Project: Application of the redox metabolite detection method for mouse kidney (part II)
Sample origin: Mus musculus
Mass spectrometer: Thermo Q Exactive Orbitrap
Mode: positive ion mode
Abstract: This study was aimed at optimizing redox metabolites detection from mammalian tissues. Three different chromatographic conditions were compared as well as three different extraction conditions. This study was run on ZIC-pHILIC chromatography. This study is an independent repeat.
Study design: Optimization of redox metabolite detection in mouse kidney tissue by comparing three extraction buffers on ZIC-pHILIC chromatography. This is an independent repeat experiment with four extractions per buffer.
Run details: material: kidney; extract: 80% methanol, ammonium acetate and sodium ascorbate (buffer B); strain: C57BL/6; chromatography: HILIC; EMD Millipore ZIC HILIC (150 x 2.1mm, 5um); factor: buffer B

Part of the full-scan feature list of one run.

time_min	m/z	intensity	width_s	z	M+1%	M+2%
2.69	157.134	1.3e5	71	-	-	-
2.69	504.210	1.2e5	12	-	-	-
2.69	212.212	1.2e5	92	-	-	-
2.69	139.087	1.1e5	6	-	-	-
2.69	318.129	8.3e4	10	-	-	-
2.72	258.061	2.5e5	16	-	-	-
2.72	303.118	1.9e5	13	-	-	-
2.72	246.097	1.9e5	15	-	-	-
2.72	228.087	1.8e5	28	-	-	-
2.72	340.124	1.6e5	22	-	-	-
2.72	149.117	1.3e5	67	-	-	-
2.72	240.050	1.2e5	12	-	-	-
2.72	248.168	1.0e5	18	-	-	-
2.72	322.113	9.7e4	10	-	-	-
2.72	186.058	8.5e4	16	-	-	-
2.72	218.139	8.5e4	21	-	-	-
2.72	684.202	7.9e4	9	-	-	-
2.72	258.070	7.9e4	12	-	-	-
2.72	184.060	7.2e4	13	-	-	-
2.74	840.686	1.0e5	37	-	-	-
2.74	125.096	8.3e4	12	-	-	-
2.74	188.092	7.3e4	15	-	-	-
2.74	205.086	7.3e4	13	-	-	-
2.77	464.374	2.2e5	216	-	-	-
2.77	399.251	2.0e5	202	-	-	-
2.77	171.029	1.4e5	10	-	-	-
2.77	245.006	1.3e5	16	-	-	-
2.77	748.614	9.8e4	19	-	-	-
2.77	332.243	9.0e4	7	-	-	-
2.77	195.084	8.7e4	10	-	-	-
2.79	184.024	3.1e5	13	-	-	-
2.79	294.118	2.9e5	15	-	-	-
2.79	266.087	2.7e5	18	-	-	-
2.79	292.102	1.7e5	21	-	-	-
2.79	261.108	1.3e5	13	-	-	-
2.79	281.222	1.2e5	15	-	-	-
2.79	73.065	1.0e5	12	-	-	-
2.79	177.149	8.8e4	10	-	-	-
2.79	244.190	8.5e4	28	-	-	-
2.81	249.060	1.8e5	15	-	-	-
2.81	269.095	1.7e5	22	-	-	-
2.81	160.097	1.1e5	22	-	-	-
2.81	215.103	9.3e4	15	-	-	-
2.81	162.076	7.0e4	15	-	-	-
2.84	125.071	4.3e5	22	-	-	-
2.84	256.073	2.5e5	31	-	-	-
2.84	402.132	1.5e5	24	-	-	-
2.84	139.112	1.4e5	107	-	-	-
2.84	104.034	9.8e4	9	-	-	-
2.86	89.060	2.6e5	13	-	-	-
2.86	295.168	2.0e5	18	-	-	-
2.86	250.111	1.2e5	15	-	-	-
2.86	452.108	1.1e5	13	-	-	-
2.86	164.038	7.7e4	13	-	-	-
2.89	170.045	4.2e5	16	-	-	-
2.89	188.055	4.1e5	21	-	-	-
2.89	196.154	3.6e5	13	-	-	-
2.89	261.189	2.6e5	18	-	-	-
2.89	401.119	2.4e5	19	-	-	-
2.89	171.076	1.7e5	16	-	-	-
2.89	297.058	1.4e5	257	-	-	-
2.89	412.321	1.2e5	33	-	-	-
2.89	275.160	1.2e5	24	-	-	-
2.89	116.016	9.5e4	6	-	-	-
2.89	779.577	9.0e4	7	-	-	-
2.89	158.081	8.6e4	12	-	-	-
2.91	251.123	3.9e5	19	-	-	-
2.91	402.112	3.4e5	21	-	-	-
2.91	876.801	1.5e5	123	1	76	-
2.91	227.055	1.4e5	27	-	-	-
2.91	133.086	1.3e5	10	-	-	-
2.91	146.045	1.2e5	13	-	-	-
2.91	342.103	6.9e4	7	-	-	-
2.94	282.118	2.0e5	13	-	-	-
2.94	298.097	1.8e5	15	-	-	-
2.94	219.050	1.2e5	9	-	-	-
2.94	903.820	1.1e5	127	-	-	-
2.94	155.118	1.0e5	22	-	-	-
2.94	296.098	9.3e4	25	-	-	-
2.94	192.168	8.7e4	174	-	-	-
2.94	684.203	8.7e4	54	-	-	-
2.94	187.054	8.5e4	9	-	-	-
2.94	105.033	7.3e4	7	-	-	-
2.96	254.087	1.6e5	13	-	-	-
2.96	370.134	1.1e5	22	-	-	-
2.96	311.145	9.3e4	10	-	-	-
2.96	116.107	9.2e4	128	-	-	-
2.96	267.206	8.6e4	7	-	-	-
2.96	354.285	8.3e4	119	-	-	-
2.96	182.190	7.6e4	10	-	-	-
2.96	166.098	7.4e4	18	-	-	-
2.96	449.367	6.8e4	9	-	-	-
2.96	116.071	6.6e4	12	-	-	-
2.99	180.065	3.0e5	15	-	-	-
2.99	204.069	1.4e5	31	-	-	-
2.99	229.082	1.2e5	24	-	-	-
2.99	358.980	8.5e4	179	-	-	-
2.99	156.066	7.3e4	12	-	-	-
3.01	230.102	1.4e5	19	-	-	-
3.01	304.139	1.3e5	19	-	-	-
3.01	258.070	1.0e5	9	-	-	-
3.01	151.012	9.3e4	121	-	-	-
3.01	131.162	7.4e4	22	-	-	-
3.01	144.927	6.3e4	12	-	-	-
3.04	127.112	3.0e5	27	-	-	-
3.04	169.097	2.9e5	16	-	-	-
3.04	206.066	2.1e5	15	-	-	-
3.04	793.560	1.0e5	22	-	-	-
3.04	343.136	8.9e4	15	-	-	-
3.04	190.050	7.9e4	9	-	-	-
3.04	144.102	7.8e4	22	-	-	-
3.04	317.150	7.6e4	28	-	-	-
3.04	134.081	7.3e4	15	-	-	-
3.06	436.342	2.7e5	218	1	36	-
3.06	130.050	2.1e5	16	-	-	-
3.06	198.076	1.8e5	25	-	-	-
3.06	235.913	1.5e5	223	-	-	-
3.06	137.071	1.5e5	15	-	-	-
3.06	304.212	1.2e5	25	-	-	-
3.06	167.107	1.0e5	53	-	-	-
3.06	258.170	5.7e4	13	-	-	-
3.09	159.040	2.6e5	15	-	-	-
3.09	186.149	1.4e5	65	-	-	-
3.09	338.181	1.1e5	19	-	-	-
3.09	208.154	1.0e5	10	-	-	-
3.09	102.091	8.7e4	185	-	-	-
3.09	185.056	8.5e4	31	-	-	-
3.09	246.097	7.8e4	30	-	-	-
3.09	118.086	7.4e4	15	-	-	-
3.09	732.610	6.8e4	7	-	-	-
3.11	123.050	3.2e5	15	-	-	-
3.11	169.061	1.4e5	21	-	-	-
3.11	285.200	1.1e5	86	-	-	-
3.11	248.185	1.0e5	13	-	-	-
3.11	367.216	8.3e4	19	-	-	-
3.11	349.124	7.2e4	16	-	-	-
3.14	407.269	2.8e5	221	-	-	-
3.14	304.300	1.8e5	42	-	-	-
3.14	238.020	1.4e5	16	-	-	-
3.14	330.228	1.1e5	30	-	-	-
3.14	197.154	5.7e4	18	-	-	-
3.16	208.191	1.2e5	82	-	-	-
3.16	233.175	7.8e4	24	-	-	-
3.16	260.149	7.4e4	31	-	-	-
3.16	421.322	6.5e4	27	-	-	-
3.19	151.112	1.2e5	210	-	-	-
3.19	201.087	1.0e5	31	-	-	-
3.19	438.379	7.7e4	52	-	-	-
3.19	148.097	6.0e4	22	-	-	-
3.21	262.165	2.0e5	18	-	-	-
3.21	244.154	1.8e5	19	-	-	-
3.21	492.405	1.6e5	42	-	-	-
3.21	264.108	1.2e5	27	-	-	-
3.21	238.094	1.1e5	21	-	-	-
3.21	408.273	1.0e5	177	-	-	-
3.21	178.053	8.0e4	13	-	-	-
3.21	120.089	7.0e4	122	-	-	-
3.21	822.754	6.7e4	21	-	-	-
3.23	134.045	2.7e5	13	-	-	-
3.23	157.061	2.2e5	16	-	-	-
3.23	154.050	1.9e5	15	-	-	-
3.23	170.093	1.8e5	13	-	-	-
3.23	902.817	1.7e5	131	-	-	-
3.23	235.169	1.4e5	216	-	-	-
3.23	136.039	1.3e5	15	-	-	-
3.23	79.042	1.2e5	13	-	-	-
3.23	107.070	1.2e5	15	-	-	-
3.23	262.092	1.1e5	18	-	-	-
3.23	80.049	1.1e5	7	-	-	-
3.23	250.051	8.6e4	76	-	-	-
3.23	454.156	8.4e4	12	-	-	-
3.23	117.102	7.9e4	42	-	-	-
3.23	103.047	6.9e4	12	-	-	-
3.23	188.129	6.8e4	27	-	-	-
3.23	109.101	6.4e4	13	-	-	-
3.26	146.081	2.7e5	16	-	-	-
3.26	128.953	2.0e5	62	-	-	-
3.26	203.139	1.4e5	24	-	-	-
3.26	124.097	1.3e5	15	-	-	-
3.26	428.189	1.3e5	16	-	-	-
3.26	131.016	1.2e5	10	-	-	-
3.26	206.048	1.1e5	13	-	-	-
3.26	905.835	9.8e4	106	1	89	-
3.26	364.136	8.0e4	140	-	-	-
3.26	86.060	7.7e4	184	-	-	-
3.26	268.175	7.6e4	15	-	-	-
3.26	307.223	7.5e4	12	-	-	-
3.26	332.999	5.0e4	30	-	-	-
3.28	178.123	2.3e5	107	-	-	-
3.28	188.092	1.6e5	30	-	-	-
3.28	141.102	1.5e5	13	-	-	-
3.28	451.265	1.4e5	18	-	-	-
3.28	216.087	7.8e4	18	-	-	-
3.28	287.222	6.9e4	34	-	-	-
3.31	291.118	1.4e5	31	-	-	-
3.31	210.061	8.0e4	9	-	-	-
3.31	165.013	7.9e4	13	-	-	-
3.31	127.075	7.7e4	51	-	-	-
3.33	360.129	1.7e5	12	-	-	-
3.33	302.196	1.5e5	22	-	-	-
3.33	161.092	1.3e5	16	-	-	-
3.33	220.137	8.8e4	12	-	-	-
3.33	233.149	8.5e4	28	-	-	-
3.33	102.055	7.1e4	12	-	-	-
3.33	172.060	6.0e4	10	-	-	-
3.33	169.086	5.4e4	13	-	-	-
3.36	236.998	2.2e5	18	-	-	-
3.36	136.062	1.7e5	22	-	-	-
3.36	251.090	8.1e4	13	-	-	-
3.36	263.102	7.4e4	12	-	-	-
3.36	115.095	6.1e4	18	-	-	-
3.36	177.091	4.6e4	7	-	-	-
3.38	315.071	1.2e5	19	-	-	-
3.38	144.065	1.1e5	27	-	-	-
3.38	90.091	5.9e4	64	-	-	-
3.38	144.927	5.8e4	15	-	-	-
3.41	141.066	4.3e5	15	-	-	-
3.41	278.150	3.0e5	19	-	-	-
3.41	247.173	1.8e5	21	-	-	-
3.43	269.095	1.4e5	21	-	-	-
3.43	267.118	1.1e5	37	-	-	-
3.43	191.121	8.9e4	19	-	-	-
3.43	130.967	6.0e4	12	-	-	-
3.46	572.489	2.0e5	164	-	-	-
3.46	438.093	8.3e4	33	-	-	-
3.46	267.050	8.0e4	13	-	-	-
3.46	125.096	7.9e4	155	-	-	-
3.46	190.035	7.5e4	10	-	-	-
3.46	419.111	5.0e4	19	-	-	-
3.48	288.180	6.8e4	22	-	-	-
3.48	435.301	5.6e4	36	-	-	-
3.48	332.279	4.3e4	9	-	-	-
3.51	139.050	4.3e5	19	-	-	-
3.51	121.040	3.0e5	18	-	-	-
3.51	156.138	5.9e4	37	-	-	-
3.51	242.066	5.7e4	22	-	-	-
3.51	620.437	5.7e4	7	-	-	-
3.51	840.686	4.9e4	13	-	-	-
3.53	309.099	8.4e4	12	-	-	-
3.53	74.098	8.1e4	48	-	-	-
3.53	166.107	5.8e4	31	-	-	-
3.53	217.191	5.7e4	33	-	-	-
3.53	879.819	4.9e4	13	-	-	-
3.56	271.074	4.2e5	19	-	-	-
3.56	260.076	1.1e5	21	-	-	-
3.56	168.087	1.0e5	13	-	-	-
3.56	253.139	9.1e4	13	-	-	-
3.56	255.033	8.8e4	15	-	-	-
3.56	171.186	8.3e4	73	-	-	-
3.56	476.395	5.1e4	12	-	-	-
3.56	234.134	4.7e4	10	-	-	-
3.56	382.207	4.7e4	30	-	-	-
3.58	325.129	3.5e5	12	-	-	-
3.58	458.130	2.8e5	13	-	-	-
3.58	203.066	2.1e5	21	-	-	-
3.58	430.099	1.5e5	10	-	-	-
3.58	382.188	1.5e5	12	-	-	-
3.58	457.134	1.5e5	12	-	-	-
3.58	119.034	1.4e5	13	-	-	-
3.58	214.071	9.3e4	21	-	-	-
3.58	193.087	9.0e4	12	-	-	-
3.58	331.080	8.4e4	7	-	-	-
3.58	590.459	6.8e4	6	-	-	-
3.58	378.069	6.7e4	7	-	-	-
3.58	137.060	5.0e4	10	-	-	-
3.58	304.212	5.0e4	15	-	-	-
3.58	189.149	4.8e4	33	-	-	-
3.58	900.800	4.7e4	13	-	-	-
3.58	274.092	4.6e4	13	-	-	-
3.58	198.113	4.3e4	6	-	-	-
3.61	151.060	4.2e5	16	-	-	-
3.61	299.095	3.9e5	16	-	-	-
3.61	208.082	3.5e5	18	-	-	-
3.61	133.050	3.1e5	15	-	-	-
3.61	277.015	3.0e5	15	-	-	-
3.61	173.042	2.8e5	15	-	-	-
3.61	248.124	2.2e5	21	-	-	-
3.61	271.064	1.9e5	15	-	-	-
3.61	319.139	1.6e5	24	-	-	-
3.61	904.832	1.4e5	141	-	-	-
3.61	342.134	1.4e5	15	-	-	-
3.61	185.083	1.2e5	13	-	-	-
3.61	187.096	9.5e4	28	-	-	-
3.61	177.056	8.3e4	21	-	-	-
3.61	276.019	7.8e4	12	-	-	-
3.61	429.102	6.8e4	9	-	-	-
3.61	137.071	5.7e4	12	-	-	-
3.61	286.212	5.4e4	33	-	-	-
3.61	394.353	5.3e4	49	-	-	-
3.61	153.127	4.8e4	12	-	-	-
3.63	359.131	5.5e4	10	-	-	-
3.63	791.540	4.5e4	16	-	-	-
3.68	149.071	1.6e5	15	-	-	-
3.68	160.133	1.3e5	21	-	-	-
3.68	186.089	1.0e5	18	-	-	-
3.68	306.111	8.2e4	18	-	-	-
3.68	822.754	6.2e4	81	-	-	-
3.68	204.033	5.4e4	10	-	-	-
3.68	852.799	5.0e4	66	-	-	-
3.68	169.086	4.9e4	10	-	-	-
3.68	154.061	4.8e4	16	-	-	-
3.68	283.092	4.2e4	12	-	-	-
3.71	231.134	1.0e5	19	-	-	-
3.71	286.103	8.2e4	18	-	-	-
3.71	252.969	7.8e4	13	-	-	-
3.71	169.170	4.9e4	18	-	-	-
3.73	187.071	1.7e5	21	-	-	-
3.73	265.121	1.6e5	24	-	-	-
3.73	246.961	1.2e5	18	-	-	-
3.73	185.084	1.1e5	16	-	-	-
3.73	222.097	1.1e5	42	-	-	-
3.73	222.079	1.0e5	19	-	-	-
3.73	204.050	5.5e4	13	-	-	-
3.73	130.967	4.4e4	10	-	-	-
3.76	169.061	2.6e5	21	-	-	-
3.76	142.086	1.8e5	21	-	-	-
3.76	297.144	1.6e5	28	-	-	-
3.76	217.064	7.2e4	21	-	-	-
3.76	332.207	7.1e4	28	-	-	-
3.76	261.121	6.3e4	22	-	-	-
3.76	260.149	5.1e4	6	-	-	-
3.76	118.086	5.1e4	22	-	-	-
3.76	444.332	4.9e4	10	-	-	-
3.76	212.164	4.8e4	18	-	-	-
3.76	476.199	4.6e4	18	-	-	-
3.78	377.146	1.7e5	22	-	-	-
3.78	123.117	6.2e4	40	-	-	-
3.78	115.095	5.8e4	15	-	-	-
3.78	129.091	5.3e4	21	-	-	-
3.78	253.180	4.8e4	18	-	-	-
3.78	225.196	4.1e4	13	-	-	-
3.81	95.060	1.5e5	15	-	-	-
3.81	730.167	6.7e4	21	-	-	-
3.81	116.071	6.5e4	42	-	-	-
3.81	232.118	5.6e4	22	-	-	-
3.81	118.050	5.3e4	15	-	-	-
3.81	226.071	4.5e4	13	-	-	-
3.81	230.175	4.5e4	13	-	-	-
3.83	240.102	2.2e5	16	-	-	-
3.83	127.087	1.2e5	18	-	-	-
3.83	134.060	1.1e5	13	-	-	-
3.83	128.071	9.4e4	33	-	-	-
3.83	146.081	5.8e4	25	-	-	-
3.83	266.025	5.8e4	12	-	-	-
3.83	268.190	4.9e4	10	-	-	-
3.85	150.076	2.2e5	31	-	-	-
3.85	930.848	1.1e5	129	-	-	-
3.85	440.140	9.1e4	25	-	-	-
3.85	303.082	7.7e4	19	-	-	-
3.85	269.161	6.7e4	25	-	-	-
3.85	412.109	6.1e4	13	-	-	-
3.85	308.279	5.1e4	36	-	-	-
3.85	226.159	4.6e4	10	-	-	-
3.85	371.101	4.3e4	19	-	-	-
3.88	118.123	2.9e5	21	-	-	-
3.88	221.003	7.6e4	15	-	-	-
3.88	283.103	7.1e4	16	-	-	-
3.88	156.948	6.1e4	6	-	-	-
3.88	306.300	5.7e4	21	-	-	-
3.88	620.437	5.0e4	13	-	-	-
3.88	174.112	4.5e4	13	-	-	-
3.90	243.097	9.7e4	39	-	-	-
3.90	424.363	5.0e4	15	-	-	-
3.90	310.165	4.6e4	12	-	-	-
3.93	162.040	8.1e4	16	-	-	-
3.93	449.367	6.0e4	51	-	-	-
3.93	147.984	3.8e4	9	-	-	-
3.95	212.102	2.3e5	22	-	-	-
3.95	164.956	9.0e4	22	-	-	-
3.95	160.120	7.6e4	71	-	-	-
3.95	205.086	6.9e4	168	-	-	-
3.95	327.078	6.6e4	37	-	-	-
3.95	312.167	6.6e4	127	-	-	-
3.95	318.227	6.1e4	18	-	-	-
3.98	274.974	2.4e5	21	-	-	-
3.98	127.050	7.8e4	27	-	-	-
3.98	109.101	6.6e4	9	-	-	-
3.98	473.321	5.4e4	15	-	-	-
3.98	124.039	5.0e4	10	-	-	-
3.98	824.768	4.8e4	16	-	-	-
4.00	158.081	6.6e4	31	-	-	-
4.00	212.090	5.6e4	13	-	-	-
4.03	465.377	8.2e4	119	-	-	-
4.03	236.106	6.1e4	15	-	-	-
4.03	229.199	5.4e4	82	-	-	-
4.03	250.188	4.0e4	15	-	-	-
4.05	189.123	3.8e5	28	-	-	-
4.05	148.982	3.3e5	25	-	-	-
4.05	113.035	1.2e5	15	-	-	-
4.05	400.968	1.1e5	16	-	-	-
4.05	174.076	7.7e4	25	-	-	-
4.05	271.111	7.6e4	22	-	-	-
4.05	248.076	7.5e4	22	-	-	-
4.05	234.061	6.6e4	13	-	-	-
4.05	343.064	6.5e4	10	-	-	-
4.05	464.144	6.0e4	13	-	-	-
4.05	932.860	5.7e4	60	-	-	-
4.05	312.362	5.6e4	21	-	-	-
4.05	757.555	5.5e4	15	-	-	-
4.05	721.593	5.4e4	31	-	-	-
